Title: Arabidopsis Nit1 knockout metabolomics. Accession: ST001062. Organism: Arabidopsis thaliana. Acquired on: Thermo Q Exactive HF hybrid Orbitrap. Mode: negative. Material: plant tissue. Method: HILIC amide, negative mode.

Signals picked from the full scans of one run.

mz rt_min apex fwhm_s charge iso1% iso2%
293.088 5.61 3.5e5 5 - - -
329.065 5.61 3.2e5 4 - - -
146.965 5.61 2.9e5 9 - - -
99.008 5.62 2.3e6 17 - - -
275.152 5.62 2.1e6 4 1 16 -
347.026 5.62 6.0e5 10 - - -
474.148 5.62 5.0e5 4 1 16 -
89.023 5.62 4.4e5 3 - - -
112.984 5.62 4.0e5 13 - - -
338.148 5.62 3.3e5 4 1 15 -
435.056 5.62 3.2e5 2 - - -
132.867 5.62 8.3e5 4 - - -
351.166 5.62 7.4e5 3 1 17 -
134.864 5.62 5.1e5 9 - - -
326.109 5.62 4.9e5 4 1 10 -
209.066 5.63 4.5e5 5 1 12 -
405.177 5.63 4.3e5 3 1 22 -
535.146 5.63 3.7e5 4 1 11 -
489.152 5.64 8.8e5 3 1 27 -
187.860 5.64 5.4e5 6 - - -
189.858 5.64 3.2e5 6 - - -
111.008 5.65 1.2e6 11 - - -
129.018 5.66 2.2e6 3 - - -
544.168 5.66 4.0e6 4 1 26 6
508.099 5.66 1.7e6 3 1 21 10
561.158 5.66 1.4e6 4 1 27 6
498.162 5.66 6.6e5 4 1 25 -
534.139 5.66 4.3e5 5 - - -
103.002 5.66 3.6e5 6 - - -
72.992 5.66 3.5e5 9 - - -
408.043 5.66 3.3e5 3 1 16 -
87.007 5.66 3.2e5 7 - - -
565.193 5.66 3.0e5 3 1 31 -
236.005 5.67 3.0e6 15 1 8 2
242.015 5.67 3.7e5 13 - - -
100.003 5.67 3.6e5 5 - - -
224.005 5.68 2.9e5 13 - - -
191.019 5.69 1.8e6 12 1 8 -
225.113 5.69 4.3e5 4 1 11 -
115.002 5.69 4.1e5 3 - - -
135.011 5.69 4.0e5 2 - - -
427.198 5.69 3.9e5 3 1 23 -
91.002 5.70 1.8e6 7 - - -
457.208 5.70 1.8e6 3 1 26 -
411.203 5.70 1.5e6 3 1 21 -
464.279 5.70 1.1e6 4 - - -
473.203 5.70 9.1e5 3 1 25 -
206.049 5.70 8.9e5 3 - - -
407.110 5.70 7.6e5 2 1 20 -
518.188 5.70 7.0e5 4 1 24 -
401.109 5.70 6.9e5 2 1 22 -
133.050 5.70 5.8e5 6 1 6 -
89.023 5.70 4.8e5 4 - - -
365.124 5.70 4.5e5 3 1 16 -
309.062 5.70 3.8e5 4 1 16 -
344.027 5.70 3.2e5 3 - - -
595.204 5.70 3.1e5 2 1 38 -
413.084 5.70 3.1e5 2 - - -
306.962 5.70 2.2e6 2 1 8 14
221.066 5.70 6.9e5 3 1 9 -
161.045 5.70 5.2e5 5 1 5 -
205.123 5.70 4.1e5 3 1 16 -
267.072 5.70 3.7e5 4 - - -
113.023 5.70 3.3e5 4 - - -
534.183 5.70 2.8e5 3 - - -
187.860 5.71 8.8e5 2 - - -
214.880 5.71 6.4e5 2 - - -
189.857 5.71 6.1e5 2 - - -
160.841 5.71 3.8e5 2 - - -
162.838 5.71 3.6e5 2 - - -
134.894 5.72 3.3e5 5 - - -
100.932 5.73 7.2e5 9 - - -
241.002 5.74 7.2e5 4 - - -
452.020 5.74 6.7e5 3 - - -
223.028 5.74 6.6e5 3 - - -
105.262 5.74 6.1e5 3 - - -
417.690 5.74 3.7e5 4 - - -
105.264 5.74 3.1e5 3 - - -
105.011 5.75 4.4e6 3 - - -
105.014 5.75 2.5e6 3 - - -
424.038 5.75 2.1e6 3 1 16 -
320.959 5.75 1.0e6 3 - - -
194.927 5.75 9.3e5 3 - - -
95.951 5.75 7.6e5 3 - - -
518.013 5.75 7.0e5 3 1 12 23
105.510 5.75 5.8e5 3 - - -
422.425 5.75 5.7e5 3 - - -
74.989 5.75 5.7e5 3 - - -
430.763 5.75 4.8e5 3 - - -
95.949 5.75 4.8e5 3 - - -
207.051 5.75 4.4e5 4 - - -
409.724 5.75 4.2e5 4 - - -
98.955 5.75 4.0e5 4 - - -
105.512 5.75 4.0e5 3 - - -
74.990 5.75 3.7e5 3 - - -
178.036 5.76 1.2e6 4 - - -
187.860 5.76 8.1e5 2 - - -
189.857 5.76 4.2e5 2 - - -
212.075 5.77 3.5e6 42 - - -
214.880 5.77 5.3e5 2 - - -
160.841 5.77 3.3e5 2 - - -
656.148 5.77 2.8e5 3 1 44 -
623.163 5.79 1.3e6 2 1 35 7
89.023 5.79 5.9e5 3 - - -
135.011 5.79 5.5e5 8 - - -
195.029 5.79 4.7e5 4 1 12 -
593.152 5.79 3.8e5 5 - - -
175.060 5.79 3.6e5 6 - - -
686.159 5.79 2.8e5 2 - - -
236.005 5.80 2.9e6 9 - - -
833.520 5.80 2.1e6 3 1 44 13
91.002 5.80 1.9e6 3 - - -
371.135 5.80 1.2e6 2 1 17 -
147.065 5.80 5.0e5 7 - - -
224.028 5.80 3.3e5 7 - - -
115.002 5.80 3.0e5 6 - - -
517.136 5.80 2.7e5 3 - - -
831.505 5.81 2.2e6 3 1 47 -
429.177 5.81 5.7e5 3 1 23 -
267.072 5.81 3.1e5 4 - - -
431.120 5.82 3.4e6 3 1 19 5
385.114 5.82 2.6e6 3 1 20 3
448.110 5.82 6.1e5 3 1 23 -
629.263 5.82 5.7e5 4 1 39 10
203.013 5.82 5.0e5 3 - - -
181.017 5.82 4.5e5 8 - - -
94.980 5.82 3.5e5 1 - - -
113.023 5.82 3.3e5 9 1 6 -
179.038 5.82 3.3e5 9 - - -
142.998 5.83 2.4e6 8 1 5 -
487.125 5.83 1.7e6 3 1 22 6
185.031 5.83 1.1e6 8 - - -
133.050 5.83 1.1e6 8 - - -
473.203 5.83 8.6e5 3 1 27 -
101.023 5.83 6.8e5 9 - - -
221.118 5.83 6.1e5 2 1 14 -
325.078 5.83 3.6e5 6 1 7 -
117.018 5.83 3.3e5 8 - - -
471.187 5.83 3.2e5 3 1 30 -
534.183 5.83 3.1e5 2 1 23 -
100.003 5.83 3.0e5 11 - - -
173.008 5.84 2.9e6 9 1 8 2
111.008 5.84 1.0e6 6 1 7 -
175.024 5.84 3.6e5 7 - - -
112.984 5.84 3.3e5 11 1 16 -
224.005 5.84 3.2e5 9 - - -
237.025 5.84 3.1e5 9 - - -
498.162 5.84 4.1e6 2 1 22 5
544.168 5.84 3.8e6 2 1 25 5
365.124 5.84 3.1e6 7 - - -
223.025 5.84 3.1e6 8 - - -
129.018 5.84 2.5e6 6 1 7 -
99.008 5.84 2.0e6 8 1 5 -
561.158 5.84 1.7e6 2 1 26 6
310.094 5.84 1.4e6 3 1 18 -
287.008 5.84 1.0e6 4 1 8 -
228.037 5.84 8.5e5 8 1 7 -
132.867 5.84 5.7e5 4 - - -
594.151 5.84 4.9e5 2 1 33 -
534.139 5.84 4.6e5 2 - - -
115.002 5.84 3.4e5 2 - - -
147.029 5.84 3.0e5 13 - - -
91.002 5.85 1.8e6 4 1 3 -
94.980 5.85 1.5e6 3 - - -
535.146 5.85 4.7e5 4 - - -
187.860 5.85 3.4e5 3 - - -
87.007 5.85 3.0e5 11 - - -
214.880 5.85 2.9e5 3 - - -
225.061 5.85 2.8e5 7 - - -
241.999 5.87 3.7e5 2 - - -
191.019 5.88 3.2e6 12 - - -
129.018 5.88 2.7e6 4 - - -
197.066 5.88 1.8e6 5 1 7 -
460.132 5.88 1.2e6 5 1 20 9
179.055 5.88 1.1e6 9 1 7 -
89.023 5.88 7.9e5 5 - - -
366.128 5.88 6.7e5 7 - - -
132.867 5.88 6.4e5 5 - - -
101.023 5.88 5.4e5 12 1 7 -
134.864 5.88 4.4e5 7 - - -
242.052 5.88 4.3e5 7 - - -
223.097 5.88 4.3e5 4 - - -
215.032 5.88 4.0e5 7 - - -
197.056 5.88 4.0e5 3 - - -
374.059 5.88 2.8e6 3 1 13 10
459.224 5.88 2.8e5 3 1 28 -
91.002 5.90 1.9e6 6 - - -
406.031 5.91 6.2e5 3 1 17 -
593.152 5.91 4.1e6 2 1 30 8
120.995 5.91 3.1e5 6 - - -
208.028 5.91 2.9e5 2 - - -
451.146 5.91 2.8e5 3 - - -
533.167 5.93 4.3e5 3 - - -
513.089 5.93 2.8e5 5 - - -
533.105 5.94 6.5e5 7 - - -
148.006 5.94 3.1e5 6 - - -
115.002 5.95 2.7e6 5 - - -
71.012 5.95 2.6e6 5 - - -
231.932 5.95 6.6e5 15 - - -
340.800 5.95 4.3e5 3 - - -
396.169 5.95 3.5e5 3 - - -
237.040 5.95 3.0e5 4 - - -
84.769 5.95 2.8e6 4 - - -
164.047 5.95 2.7e6 4 1 8 -
208.037 5.95 2.5e6 4 1 9 -
121.028 5.95 1.9e6 4 - - -
193.014 5.95 1.0e6 4 - - -
207.030 5.95 8.7e5 3 - - -
163.039 5.95 7.3e5 3 - - -
75.463 5.95 6.3e5 4 - - -
179.071 5.95 6.2e5 4 - - -
519.100 5.95 6.1e5 5 1 27 -
717.109 5.95 4.7e5 2 - - -
85.020 5.95 4.2e5 4 - - -
340.191 5.95 3.5e5 5 - - -
355.067 5.95 3.5e5 2 - - -
169.793 5.95 3.4e5 3 - - -
323.042 5.95 2.7e5 2 - - -
84.768 5.96 3.4e6 5 - - -
321.062 5.96 1.8e6 4 1 20 -
75.462 5.96 1.5e6 3 - - -
438.998 5.96 1.3e6 8 1 26 -
371.135 5.96 9.1e5 2 - - -
337.150 5.96 8.4e5 3 - - -
85.019 5.96 5.9e5 4 - - -
701.135 5.96 4.9e5 3 - - -
169.788 5.96 4.5e5 3 - - -
75.573 5.96 4.4e5 3 - - -
71.011 5.96 4.1e5 5 - - -
340.789 5.96 3.9e5 2 - - -
331.576 5.96 3.3e5 3 - - -
346.825 5.96 3.2e5 4 - - -
407.060 5.96 3.1e5 4 - - -
677.137 5.96 3.0e5 1 - - -
437.040 5.98 4.7e6 2 1 19 -
419.029 5.98 1.8e6 2 - - -
817.146 5.98 7.3e5 3 1 44 -
259.013 5.98 6.7e5 2 - - -
557.022 5.99 9.2e5 2 - - -
119.266 5.99 8.6e5 3 - - -
119.269 5.99 4.3e5 2 - - -
176.916 5.99 3.9e5 4 - - -
575.032 5.99 3.6e5 2 - - -
315.012 5.99 3.5e5 2 - - -
226.862 6.00 3.0e6 2 - - -
144.908 6.00 2.3e6 2 - - -
241.002 6.00 1.2e6 4 - - -
98.955 6.00 6.6e5 5 - - -
310.093 6.00 5.4e5 2 - - -
225.865 6.00 4.5e5 2 - - -
320.959 6.00 4.4e5 3 - - -
80.964 6.00 4.3e5 2 - - -
146.904 6.00 4.1e5 2 - - -
196.923 6.00 3.7e5 4 - - -
379.943 6.00 6.6e5 3 - - -
283.086 6.00 5.2e5 6 - - -
563.102 6.00 3.6e5 3 - - -
527.011 6.01 1.6e6 3 1 19 8
111.763 6.01 1.3e6 3 - - -
111.766 6.01 6.8e5 2 - - -
258.062 6.01 6.5e5 4 - - -
787.135 6.01 5.4e5 2 - - -
545.022 6.01 3.6e5 3 - - -
285.001 6.01 3.2e5 2 - - -
895.117 6.02 4.4e5 2 1 40 -
369.083 6.03 9.6e5 7 1 16 -
372.043 6.03 6.5e5 3 1 25 -
137.986 6.03 2.9e5 3 - - -
496.079 6.04 2.0e6 2 1 20 -
100.932 6.04 6.5e5 15 - - -
485.988 6.04 6.5e5 2 - - -
101.507 6.04 6.3e5 2 - - -
293.070 6.04 4.6e5 16 - - -
205.044 6.04 3.8e5 2 - - -
101.510 6.04 3.4e5 2 - - -
410.022 6.04 2.9e5 2 - - -
182.996 6.05 2.8e5 3 - - -
115.002 6.06 5.3e5 5 - - -
85.028 6.06 3.3e5 5 - - -
91.002 6.07 1.9e6 13 - - -
439.161 6.07 1.5e6 5 1 26 5
139.998 6.07 4.6e5 1 - - -
99.008 6.07 1.1e6 3 - - -
133.050 6.07 9.3e5 2 - - -
535.146 6.07 3.8e5 3 - - -
323.089 6.08 2.5e6 2 1 13 2
139.998 6.08 8.9e5 2 1 7 -
147.029 6.08 2.9e5 11 - - -
188.035 6.09 2.8e5 3 1 17 -
129.018 6.10 2.0e6 2 - - -
463.173 6.10 6.6e5 2 1 21 -
161.008 6.10 4.9e5 4 - - -
469.139 6.10 4.3e5 2 1 23 -
179.038 6.10 2.8e5 11 - - -
191.019 6.11 2.2e6 11 1 7 -
353.172 6.11 5.4e5 2 1 14 -
361.114 6.11 5.0e5 2 - - -
132.867 6.11 4.2e5 6 - - -
416.121 6.11 4.1e5 2 - - -
267.074 6.11 4.7e5 4 1 8 -
418.085 6.12 1.2e6 2 1 16 8
659.124 6.13 9.7e5 3 1 30 13
463.049 6.13 7.5e5 2 1 20 -
217.130 6.13 4.2e5 2 - - -
514.157 6.14 4.5e5 2 1 23 -
101.023 6.14 4.6e5 6 - - -
85.028 6.14 3.5e5 5 - - -
142.998 6.15 2.2e6 8 1 6 -
129.018 6.15 1.7e6 3 - - -
99.008 6.15 1.6e6 7 - - -
236.056 6.15 6.0e5 6 1 17 -
325.078 6.15 5.9e5 4 1 12 -
356.084 6.15 5.8e5 3 1 11 -
112.984 6.15 3.5e5 7 - - -
473.203 6.15 3.2e5 3 1 29 -
185.031 6.15 3.1e5 9 - - -
146.965 6.15 2.9e5 3 - - -
228.037 6.15 2.7e5 9 - - -
236.005 6.16 3.2e6 8 1 7 2
173.008 6.16 2.8e6 10 1 6 2
500.157 6.16 2.5e6 4 1 29 6
133.050 6.16 1.5e6 7 1 4 -
345.109 6.16 1.1e6 3 1 16 -
446.116 6.16 8.6e5 2 1 17 10
111.008 6.16 8.3e5 6 1 7 -
549.086 6.16 6.6e5 3 1 24 8
112.987 6.16 5.7e5 6 - - -
124.983 6.16 5.6e5 2 - - -
145.013 6.16 5.0e5 10 1 9 -
132.867 6.16 4.9e5 5 - - -
242.015 6.16 4.3e5 9 1 4 -
175.024 6.16 4.1e5 6 - - -
306.077 6.16 3.9e5 2 - - -
242.052 6.16 3.8e5 9 - - -
610.200 6.16 3.6e5 2 1 41 -
184.032 6.16 3.6e5 2 - - -
224.005 6.16 3.5e5 9 - - -
347.026 6.16 3.4e5 3 1 18 -
134.864 6.16 3.4e5 9 - - -
100.003 6.16 3.2e5 11 - - -
208.985 6.16 3.0e5 3 - - -
495.076 6.17 6.5e5 3 1 22 -
355.104 6.18 7.3e5 5 1 17 -
339.108 6.18 7.2e5 3 1 23 -
695.214 6.18 6.6e5 2 - - -
481.174 6.18 5.5e5 3 1 20 -
181.017 6.18 4.1e5 10 - - -
214.880 6.18 3.4e5 2 - - -
283.103 6.19 1.4e6 4 1 11 -
427.062 6.19 7.5e5 3 - - -
187.861 6.19 4.8e5 1 - - -
101.023 6.19 3.8e5 3 - - -
223.025 6.20 1.6e6 10 - - -
100.932 6.20 1.0e6 3 - - -
393.134 6.20 3.6e5 2 - - -
115.920 6.20 3.2e5 2 - - -
534.129 6.21 4.0e6 11 1 20 -
550.160 6.21 1.5e6 3 1 34 -
357.119 6.21 7.5e5 2 - - -
388.083 6.21 4.6e5 2 - - -
93.971 6.21 8.7e5 3 - - -
197.391 6.23 1.3e6 6 - - -
81.952 6.23 1.2e6 3 - - -
197.395 6.24 3.2e6 3 - - -
190.786 6.24 3.2e6 3 - - -
97.276 6.24 3.0e6 3 - - -
93.972 6.24 2.0e6 3 - - -
97.278 6.24 1.6e6 3 - - -
191.797 6.24 7.5e5 3 - - -
191.859 6.24 6.6e5 3 - - -
196.340 6.24 5.3e5 5 - - -
80.964 6.24 5.3e5 2 - - -
63.961 6.24 5.3e5 5 - - -
533.145 6.24 1.8e6 2 - - -
193.307 6.25 3.2e6 3 - - -
194.793 6.25 3.0e6 4 - - -
368.066 6.25 1.3e6 8 - - -
122.975 6.25 1.2e6 4 - - -
106.980 6.25 9.6e5 3 - - -
293.975 6.26 2.2e6 8 - - -
388.072 6.26 1.3e6 4 - - -
388.967 6.26 3.8e5 2 - - -
387.080 6.27 4.7e6 10 - - -
190.790 6.27 1.2e6 6 - - -
432.155 6.28 3.2e6 5 1 23 -
374.113 6.29 3.9e6 9 - - -
530.082 6.29 2.9e5 2 - - -
283.104 6.29 3.8e6 4 1 10 -
223.025 6.29 1.2e6 9 - - -
129.018 6.29 8.7e5 4 - - -
374.077 6.30 1.4e6 7 1 7 33
365.124 6.30 1.4e6 4 - - -
388.084 6.30 6.9e5 4 - - -
300.094 6.30 6.7e5 2 - - -
384.061 6.30 4.5e5 5 - - -
560.181 6.30 4.3e5 3 - - -
302.052 6.30 3.0e5 4 - - -
411.088 6.31 1.6e6 8 1 13 -
666.245 6.31 1.3e6 3 1 35 -
427.062 6.31 1.1e6 8 1 17 -
